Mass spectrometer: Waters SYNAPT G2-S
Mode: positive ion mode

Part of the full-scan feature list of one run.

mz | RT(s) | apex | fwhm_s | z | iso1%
1098.291 | 994 | 9.3e2 | 4 | - | -
980.256 | 995 | 1.9e4 | 17 | 1 | 92
1021.281 | 995 | 4.9e3 | 17 | 1 | 94
1025.279 | 996 | 1.5e3 | 16 | 1 | 37
1024.280 | 998 | 2.6e3 | 17 | - | -
1060.269 | 1002 | 1.0e3 | 17 | - | -
1054.272 | 1006 | 1.6e4 | 23 | 1 | 102
1095.297 | 1006 | 4.5e3 | 23 | 1 | 98
1096.298 | 1013 | 4.5e3 | 13 | - | -
1099.296 | 1013 | 1.3e3 | 20 | 1 | 24
1173.313 | 1022 | 1.7e3 | 26 | - | -
1133.286 | 1024 | 1.9e3 | 10 | - | -
873.237 | 1026 | 9.5e2 | 4 | 1 | 87
78.983 | 1027 | 1.1e3 | 8 | - | -
1128.289 | 1027 | 8.8e3 | 32 | 1 | 112
1170.316 | 1027 | 5.1e3 | 30 | 1 | 78
1169.315 | 1027 | 3.6e3 | 30 | - | -
1098.297 | 1027 | 1.2e3 | 4 | - | -
873.250 | 1033 | 1.1e3 | 2 | - | -
835.219 | 1033 | 1.4e3 | 20 | 1 | 47
688.186 | 1036 | 9.9e2 | 13 | - | -
486.491 | 1036 | 9.4e2 | 6 | - | -
1172.315 | 1038 | 2.5e3 | 12 | - | -
444.047 | 1038 | 1.8e3 | 229 | - | -
486.492 | 1040 | 1.1e3 | 12 | 1 | 48
607.047 | 1040 | 9.1e2 | 6 | - | -
1057.278 | 1041 | 1.0e3 | 6 | - | -
1055.282 | 1045 | 1.1e3 | 3 | - | -
835.213 | 1045 | 1.1e3 | 6 | - | -
1022.285 | 1047 | 1.5e3 | 5 | - | -
214.248 | 1048 | 9.3e2 | 29 | - | -
78.983 | 1048 | 9.1e2 | 37 | - | -
835.219 | 1050 | 1.3e3 | 10 | - | -
131.013 | 1050 | 1.5e3 | 57 | - | -
761.208 | 1050 | 1.2e3 | 3 | - | -
1021.281 | 1053 | 1.4e3 | 17 | - | -
1023.286 | 1054 | 1.1e3 | 4 | - | -
762.201 | 1055 | 1.1e3 | 11 | - | -
214.248 | 1056 | 9.6e2 | 7 | - | -
983.255 | 1056 | 1.1e3 | 18 | - | -
1172.305 | 1056 | 9.8e2 | 5 | - | -
909.242 | 1060 | 1.0e3 | 9 | - | -
1097.304 | 1060 | 9.0e2 | 4 | - | -
1131.288 | 1061 | 1.4e3 | 12 | - | -
873.255 | 1061 | 1.1e3 | 2 | - | -
1024.280 | 1063 | 9.3e2 | 6 | - | -
1056.272 | 1064 | 2.1e3 | 9 | - | -
499.045 | 1065 | 2.3e3 | 233 | - | -
1097.296 | 1065 | 1.3e3 | 18 | - | -
613.169 | 1065 | 1.0e3 | 45 | - | -
947.264 | 1066 | 2.1e3 | 33 | - | -
981.260 | 1066 | 1.9e3 | 5 | - | -
1130.299 | 1066 | 1.2e3 | 2 | - | -
1171.315 | 1068 | 1.2e3 | 17 | - | -
486.492 | 1068 | 1.3e3 | 25 | - | -
346.172 | 1069 | 9.5e2 | 6 | - | -
1131.295 | 1070 | 9.9e2 | 6 | - | -
131.013 | 1071 | 1.3e3 | 24 | - | -
949.262 | 1074 | 2.0e3 | 26 | - | -
1095.304 | 1080 | 1.1e3 | 4 | - | -
503.039 | 1081 | 8.9e2 | 30 | - | -
1097.296 | 1081 | 1.3e3 | 10 | - | -
950.262 | 1082 | 1.2e3 | 24 | - | -
800.229 | 1082 | 9.1e2 | 2 | - | -
1056.271 | 1082 | 1.8e3 | 24 | - | -
613.167 | 1082 | 1.1e3 | 8 | - | -
1054.271 | 1084 | 1.7e3 | 14 | - | -
874.247 | 1088 | 2.1e3 | 30 | - | -
688.183 | 1089 | 9.4e2 | 12 | - | -
1057.261 | 1089 | 1.0e3 | 3 | - | -
983.253 | 1091 | 1.1e3 | 34 | - | -
799.228 | 1091 | 9.5e2 | 14 | - | -
1170.313 | 1091 | 1.1e3 | 7 | 1 | 52
1024.282 | 1094 | 1.1e3 | 3 | - | -
950.262 | 1095 | 1.3e3 | 22 | 1 | 50
1097.296 | 1095 | 1.3e3 | 13 | - | -
835.217 | 1096 | 1.1e3 | 7 | 1 | 60
875.248 | 1097 | 1.5e3 | 3 | - | -
1131.287 | 1097 | 9.9e2 | 4 | - | -
875.244 | 1099 | 1.7e3 | 16 | - | -
909.240 | 1102 | 9.7e2 | 4 | - | -
1129.289 | 1102 | 1.3e3 | 31 | - | -
983.259 | 1102 | 9.7e2 | 2 | - | -
284.325 | 1103 | 1.1e3 | 40 | - | -
1130.289 | 1104 | 1.2e3 | 10 | - | -
876.244 | 1105 | 1.2e3 | 11 | - | -
761.202 | 1105 | 2.0e3 | 28 | - | -
909.236 | 1106 | 1.2e3 | 11 | - | -
1098.295 | 1106 | 1.0e3 | 22 | - | -
1057.263 | 1106 | 9.0e2 | 2 | - | -
501.042 | 1108 | 1.8e3 | 124 | - | -
1024.279 | 1109 | 1.2e3 | 12 | - | -
448.043 | 1109 | 9.4e2 | 2 | - | -
1095.296 | 1109 | 1.4e3 | 5 | - | -
835.220 | 1110 | 1.2e3 | 17 | - | -
1171.313 | 1110 | 1.0e3 | 16 | - | -
1057.269 | 1110 | 9.9e2 | 10 | - | -
1096.297 | 1110 | 1.4e3 | 20 | - | -
446.044 | 1116 | 2.1e3 | 167 | - | -
613.168 | 1116 | 1.4e3 | 26 | - | -
949.265 | 1116 | 2.1e3 | 1 | - | -
1131.284 | 1116 | 8.9e2 | 5 | - | -
537.151 | 1118 | 9.9e2 | 1 | - | -
503.039 | 1120 | 1.0e3 | 27 | - | -
982.253 | 1122 | 1.7e3 | 8 | - | -
950.257 | 1122 | 1.1e3 | 4 | - | -
448.040 | 1123 | 1.2e3 | 66 | - | -
762.198 | 1125 | 1.1e3 | 5 | - | -
497.048 | 1126 | 1.9e3 | 37 | - | -
909.236 | 1126 | 1.2e3 | 23 | - | -
874.246 | 1126 | 2.4e3 | 38 | - | -
1022.281 | 1126 | 2.0e3 | 47 | 1 | 90
1095.297 | 1126 | 1.6e3 | 15 | - | -
950.260 | 1126 | 1.2e3 | 6 | - | -
1057.272 | 1126 | 1.3e3 | 7 | - | -
1169.311 | 1126 | 1.1e3 | 4 | 1 | 111
1098.297 | 1127 | 1.1e3 | 4 | 1 | 56
876.250 | 1130 | 9.9e2 | 7 | - | -
981.255 | 1132 | 2.0e3 | 26 | - | -
334.331 | 1132 | 1.4e3 | 9 | - | -
1096.297 | 1132 | 1.5e3 | 31 | - | -
908.236 | 1132 | 2.2e3 | 99 | - | -
1129.291 | 1132 | 1.5e3 | 7 | 1 | 46
240.263 | 1135 | 1.0e3 | 16 | - | -
876.243 | 1136 | 1.0e3 | 4 | - | -
1170.327 | 1136 | 9.2e2 | 3 | - | -
982.254 | 1136 | 2.1e3 | 43 | - | -
950.264 | 1136 | 1.4e3 | 14 | - | -
334.328 | 1136 | 8.9e2 | 1 | - | -
875.245 | 1137 | 1.9e3 | 12 | - | -
799.229 | 1138 | 1.2e3 | 15 | - | -
835.222 | 1138 | 1.2e3 | 3 | - | -
762.200 | 1138 | 1.0e3 | 11 | - | -
459.465 | 1138 | 9.2e2 | 11 | - | -
214.248 | 1140 | 1.1e3 | 18 | - | -
1098.298 | 1140 | 9.2e2 | 7 | 1 | 63
1128.288 | 1140 | 1.2e3 | 15 | - | -
230.100 | 1141 | 9.1e2 | 20 | - | -
876.245 | 1145 | 1.1e3 | 14 | - | -
160.047 | 1149 | 1.1e3 | 4 | - | -
800.232 | 1157 | 9.8e2 | 10 | - | -
909.244 | 1158 | 1.1e3 | 8 | - | -
1131.288 | 1158 | 9.7e2 | 8 | - | -
1058.269 | 1158 | 9.1e2 | 3 | 1 | 30
1128.294 | 1160 | 9.9e2 | 6 | - | -
1098.295 | 1162 | 9.4e2 | 5 | - | -
514.523 | 1163 | 2.6e3 | 142 | - | -
876.252 | 1163 | 9.6e2 | 4 | - | -
1098.297 | 1164 | 9.5e2 | 4 | - | -
1024.279 | 1166 | 1.4e3 | 6 | - | -
284.324 | 1166 | 1.3e3 | 41 | - | -
688.188 | 1166 | 1.1e3 | 2 | - | -
334.331 | 1166 | 1.7e3 | 6 | - | -
1057.268 | 1166 | 9.6e2 | 4 | - | -
982.254 | 1167 | 2.0e3 | 14 | - | -
909.235 | 1167 | 1.3e3 | 26 | - | -
1171.320 | 1168 | 8.9e2 | 6 | - | -
1098.295 | 1173 | 1.0e3 | 17 | - | -
1056.271 | 1173 | 1.7e3 | 55 | - | -
1054.263 | 1173 | 1.2e3 | 3 | - | -
1130.282 | 1176 | 1.0e3 | 6 | - | -
983.253 | 1176 | 1.2e3 | 41 | - | -
907.238 | 1177 | 2.2e3 | 14 | - | -
230.100 | 1180 | 1.1e3 | 22 | - | -
982.254 | 1181 | 2.1e3 | 83 | - | -
835.219 | 1181 | 1.5e3 | 47 | - | -
1171.313 | 1181 | 1.3e3 | 16 | - | -
1130.289 | 1185 | 1.3e3 | 21 | - | -
800.227 | 1187 | 9.5e2 | 6 | - | -
874.246 | 1187 | 2.7e3 | 49 | 1 | 81
1024.279 | 1187 | 1.5e3 | 27 | - | -
1057.269 | 1189 | 1.3e3 | 9 | - | -
876.250 | 1189 | 1.1e3 | 7 | 1 | 43
1057.280 | 1189 | 9.5e2 | 5 | - | -
1172.310 | 1189 | 9.0e2 | 12 | - | -
909.236 | 1190 | 1.3e3 | 9 | - | -
1170.315 | 1193 | 1.3e3 | 18 | - | -
1128.289 | 1193 | 1.2e3 | 17 | - | -
1097.297 | 1195 | 2.0e3 | 43 | - | -
799.228 | 1197 | 1.3e3 | 18 | - | -
983.261 | 1197 | 9.7e2 | 7 | 1 | 78
1096.298 | 1200 | 1.8e3 | 52 | - | -
160.046 | 1200 | 1.6e3 | 31 | - | -
948.268 | 1202 | 2.1e3 | 4 | - | -
1024.284 | 1203 | 1.1e3 | 3 | - | -
501.043 | 1204 | 1.5e3 | 56 | - | -
1170.315 | 1204 | 1.4e3 | 16 | - | -
515.526 | 1204 | 1.2e3 | 54 | - | -
1021.280 | 1208 | 2.7e3 | 70 | - | -
1130.291 | 1208 | 1.4e3 | 15 | - | -
1098.298 | 1209 | 1.1e3 | 8 | 1 | 70
762.201 | 1209 | 1.0e3 | 23 | - | -
1129.296 | 1209 | 1.0e3 | 3 | - | -
908.237 | 1215 | 2.2e3 | 48 | - | -
1024.284 | 1217 | 1.4e3 | 10 | - | -
909.237 | 1218 | 1.4e3 | 62 | - | -
1054.271 | 1221 | 1.8e3 | 18 | - | -
1095.298 | 1222 | 1.8e3 | 34 | - | -
1128.289 | 1222 | 1.2e3 | 21 | - | -
981.256 | 1223 | 2.3e3 | 106 | - | -
